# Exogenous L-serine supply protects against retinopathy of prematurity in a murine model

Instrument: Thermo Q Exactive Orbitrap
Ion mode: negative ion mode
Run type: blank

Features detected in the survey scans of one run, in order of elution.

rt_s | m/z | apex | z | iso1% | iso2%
774 | 216.908 | 5.9e5 | - | - | -
774 | 330.840 | 6.4e4 | - | - | -
776 | 96.976 | 2.6e5 | - | - | -
776 | 336.857 | 9.6e4 | - | - | -
776 | 232.882 | 5.7e4 | - | - | -
776 | 194.975 | 4.6e4 | - | - | -
776 | 196.884 | 4.6e4 | - | - | -
777 | 118.941 | 1.2e5 | - | - | -
778 | 174.936 | 1.4e6 | - | - | -
778 | 156.925 | 5.7e4 | - | - | -
781 | 252.913 | 1.1e5 | - | - | -
781 | 270.924 | 8.3e4 | - | - | -
781 | 194.935 | 7.4e4 | - | - | -
781 | 216.917 | 5.6e4 | - | - | -
783 | 348.901 | 4.2e4 | 1 | 18 | 18
784 | 88.987 | 4.9e5 | 1 | 1 | -
784 | 254.912 | 4.1e4 | - | - | -
784 | 288.948 | 3.8e4 | - | - | -
788 | 140.010 | 3.0e5 | 1 | 2 | -
788 | 217.988 | 4.9e4 | - | - | -
790 | 114.935 | 2.4e5 | - | - | -
791 | 174.945 | 3.9e5 | - | - | -
791 | 330.900 | 3.6e4 | - | - | -
794 | 194.867 | 1.1e5 | - | - | -
796 | 234.912 | 1.8e5 | - | - | -
796 | 252.923 | 1.4e5 | - | - | -
798 | 312.890 | 5.8e4 | - | - | -
802 | 485.133 | 3.8e4 | - | - | -
810 | 76.969 | 5.2e5 | - | - | -
810 | 499.148 | 3.6e4 | 1 | 23 | -
812 | 183.999 | 4.4e4 | 1 | 8 | -
813 | 194.938 | 4.6e4 | - | - | -
816 | 133.013 | 4.4e4 | - | - | -
817 | 131.035 | 5.2e4 | - | - | -
818 | 611.143 | 1.2e5 | 1 | 19 | 7
818 | 305.067 | 3.4e4 | 2 | 19 | -
820 | 191.018 | 1.1e6 | 1 | 5 | -
820 | 194.867 | 1.4e5 | - | - | -
820 | 111.007 | 9.8e4 | - | - | -
827 | 195.050 | 6.3e4 | - | - | -
827 | 131.035 | 3.8e4 | - | - | -
843 | 111.007 | 5.7e4 | - | - | -
845 | 328.045 | 1.3e5 | 1 | 16 | -
859 | 156.943 | 3.6e4 | - | - | -
861 | 166.053 | 3.8e4 | - | - | -
868 | 114.935 | 2.6e5 | - | - | -
874 | 156.943 | 4.6e4 | - | - | -
890 | 131.035 | 4.4e4 | - | - | -
892 | 240.869 | 5.0e4 | - | - | -
897 | 112.936 | 2.2e5 | - | - | -
904 | 131.035 | 3.7e4 | - | - | -
905 | 156.943 | 4.3e4 | - | - | -
907 | 272.882 | 4.6e4 | - | - | -
908 | 116.927 | 6.9e5 | - | - | -
908 | 194.904 | 5.5e5 | - | - | -
908 | 165.018 | 3.7e4 | - | - | -
910 | 195.904 | 7.1e4 | - | - | -
910 | 117.927 | 5.6e4 | 1 | 8 | -
910 | 209.008 | 3.6e4 | - | - | -
912 | 237.906 | 4.1e4 | - | - | -
915 | 156.943 | 4.2e4 | - | - | -
930 | 194.938 | 1.0e5 | - | - | -
939 | 320.061 | 4.1e5 | 1 | 11 | -
939 | 302.050 | 2.2e5 | - | - | -
939 | 342.043 | 7.6e4 | 1 | 14 | -
939 | 240.050 | 5.5e4 | - | - | -
941 | 145.050 | 3.8e4 | - | - | -
945 | 134.972 | 4.5e4 | - | - | -
948 | 156.943 | 5.2e4 | - | - | -
965 | 232.923 | 3.9e5 | - | - | -
965 | 156.943 | 5.8e4 | - | - | -
966 | 174.953 | 1.3e5 | - | - | -
966 | 233.923 | 5.1e4 | - | - | -
969 | 172.956 | 2.3e6 | - | - | -
969 | 154.946 | 1.3e6 | - | - | -
969 | 310.901 | 7.7e4 | - | - | -
972 | 106.040 | 5.6e5 | - | - | -
972 | 107.035 | 2.0e5 | - | - | -
973 | 292.890 | 1.2e5 | - | - | -
978 | 76.969 | 7.0e5 | - | - | -
980 | 166.982 | 2.6e5 | - | - | -
981 | 196.993 | 2.4e5 | - | - | -
987 | 173.956 | 2.1e5 | - | - | -
988 | 155.945 | 1.1e5 | - | - | -
994 | 78.958 | 1.9e5 | - | - | -
994 | 312.890 | 7.1e4 | - | - | -
994 | 330.900 | 3.8e4 | - | - | -
995 | 252.913 | 4.1e4 | - | - | -
996 | 132.055 | 5.5e4 | - | - | -
996 | 131.035 | 4.9e4 | - | - | -
996 | 145.050 | 4.1e4 | - | - | -
996 | 121.050 | 4.0e4 | - | - | -
998 | 260.872 | 7.1e5 | - | - | -
998 | 126.904 | 8.2e4 | - | - | -
999 | 238.890 | 1.9e7 | 1 | 0 | 2
999 | 316.868 | 1.6e6 | - | - | -
999 | 325.183 | 7.5e5 | 1 | 18 | 4
999 | 158.924 | 7.0e5 | - | - | -
999 | 394.845 | 4.9e5 | 1 | 11 | 7
999 | 298.857 | 4.5e5 | - | - | -
999 | 376.834 | 3.2e5 | 1 | 9 | 7
999 | 478.789 | 2.8e5 | - | - | -
999 | 118.941 | 2.3e5 | - | - | -
999 | 174.936 | 1.4e5 | - | - | -
999 | 500.771 | 1.2e5 | - | - | -
999 | 276.846 | 9.3e4 | - | - | -
999 | 317.867 | 6.8e4 | - | - | -
999 | 522.753 | 6.4e4 | - | - | -
999 | 257.864 | 6.0e4 | - | - | -
999 | 318.865 | 5.3e4 | - | - | -
999 | 472.822 | 5.2e4 | 1 | 20 | -
999 | 420.841 | 4.5e4 | 1 | 20 | -
999 | 426.941 | 3.6e4 | - | - | -
1000 | 339.199 | 5.3e5 | 1 | 20 | 2
1000 | 297.152 | 3.3e5 | 1 | 18 | 4
1000 | 137.939 | 3.7e4 | - | - | -
1002 | 311.167 | 8.1e5 | 1 | 17 | 4
1002 | 191.018 | 5.4e5 | 1 | 6 | 1
1002 | 114.935 | 2.3e5 | - | - | -
1002 | 268.855 | 6.6e4 | - | - | -
1002 | 238.956 | 6.5e4 | - | - | -
1002 | 271.863 | 4.6e4 | - | - | -
1002 | 298.828 | 4.3e4 | - | - | -
1003 | 96.959 | 7.6e5 | - | - | -
1003 | 111.007 | 4.2e4 | - | - | -
1003 | 273.890 | 4.1e4 | - | - | -
1006 | 135.944 | 9.3e4 | - | - | -
1006 | 279.846 | 4.9e4 | - | - | -
1007 | 78.958 | 2.4e5 | - | - | -
1007 | 282.854 | 1.2e5 | - | - | -
1010 | 174.946 | 4.3e5 | - | - | -
1011 | 234.912 | 2.3e5 | - | - | -
1011 | 252.923 | 2.0e5 | - | - | -
1011 | 330.900 | 4.5e4 | 1 | 20 | 12
1012 | 312.890 | 7.4e4 | 1 | 16 | -
1012 | 485.132 | 4.3e4 | 1 | 24 | -
1012 | 499.148 | 4.1e4 | 1 | 26 | -
1016 | 336.897 | 4.9e4 | - | - | -
1026 | 156.943 | 3.5e4 | - | - | -
1027 | 78.958 | 9.1e4 | - | - | -
1027 | 109.039 | 6.0e4 | - | - | -
1058 | 78.958 | 7.1e4 | - | - | -
1069 | 156.943 | 5.2e4 | - | - | -
1085 | 329.029 | 5.1e4 | 1 | 18 | -
1128 | 107.035 | 1.6e5 | - | - | -
1128 | 318.857 | 7.1e4 | - | - | -
1128 | 145.051 | 4.2e4 | - | - | -
1139 | 131.035 | 4.0e4 | - | - | -
1174 | 134.972 | 5.4e4 | - | - | -
1175 | 174.953 | 1.7e5 | - | - | -
1182 | 194.938 | 1.3e5 | - | - | -
1183 | 94.963 | 3.4e4 | - | - | -
1189 | 78.958 | 4.3e4 | - | - | -
1194 | 238.890 | 9.9e4 | - | - | -
1194 | 310.901 | 9.8e4 | - | - | -
1196 | 196.993 | 2.9e5 | 1 | 3 | 1
1198 | 114.935 | 2.1e5 | - | - | -
1201 | 292.890 | 1.5e5 | - | - | -
1201 | 94.996 | 3.6e4 | - | - | -
1204 | 114.935 | 2.0e5 | - | - | -
1204 | 155.945 | 1.3e5 | - | - | -
1205 | 234.920 | 4.6e4 | - | - | -
1205 | 94.962 | 3.5e4 | - | - | -
1207 | 232.923 | 4.8e5 | - | - | -
1207 | 256.960 | 3.9e4 | - | - | -
1209 | 238.890 | 9.6e4 | - | - | -
1214 | 172.956 | 2.8e6 | - | - | -
1214 | 154.946 | 1.5e6 | - | - | -
1214 | 166.982 | 3.5e5 | - | - | -
1214 | 156.943 | 7.0e4 | - | - | -
1218 | 173.956 | 2.6e5 | 1 | 14 | -
1219 | 233.923 | 7.7e4 | - | - | -
1222 | 238.890 | 8.5e4 | - | - | -
1223 | 114.935 | 2.0e5 | - | - | -
1237 | 126.904 | 7.7e4 | - | - | -
1237 | 221.029 | 4.3e4 | - | - | -
1237 | 203.833 | 4.1e4 | - | - | -
1259 | 114.935 | 1.8e5 | - | - | -
1259 | 156.943 | 4.1e4 | - | - | -
1269 | 114.935 | 1.9e5 | - | - | -
1277 | 122.966 | 4.1e4 | - | - | -
1281 | 107.035 | 8.5e4 | - | - | -
1284 | 156.943 | 4.0e4 | - | - | -
1294 | 294.902 | 4.7e4 | - | - | -
1294 | 268.923 | 3.9e4 | - | - | -
1295 | 334.895 | 4.5e4 | - | - | -
1300 | 156.943 | 3.6e4 | - | - | -
1312 | 220.886 | 6.4e4 | - | - | -
1312 | 326.850 | 5.4e4 | - | - | -
1312 | 260.879 | 5.2e4 | - | - | -
1316 | 160.948 | 9.3e4 | - | - | -
1317 | 116.958 | 2.7e5 | - | - | -
1317 | 95.984 | 5.5e4 | - | - | -
1317 | 72.968 | 3.5e4 | - | - | -
1320 | 204.912 | 1.5e5 | 1 | 3 | 7
1321 | 184.967 | 6.5e4 | - | - | -
1321 | 140.977 | 6.5e4 | - | - | -
1321 | 178.933 | 6.0e4 | - | - | -
1321 | 166.956 | 5.1e4 | - | - | -
1321 | 268.923 | 4.9e4 | - | - | -
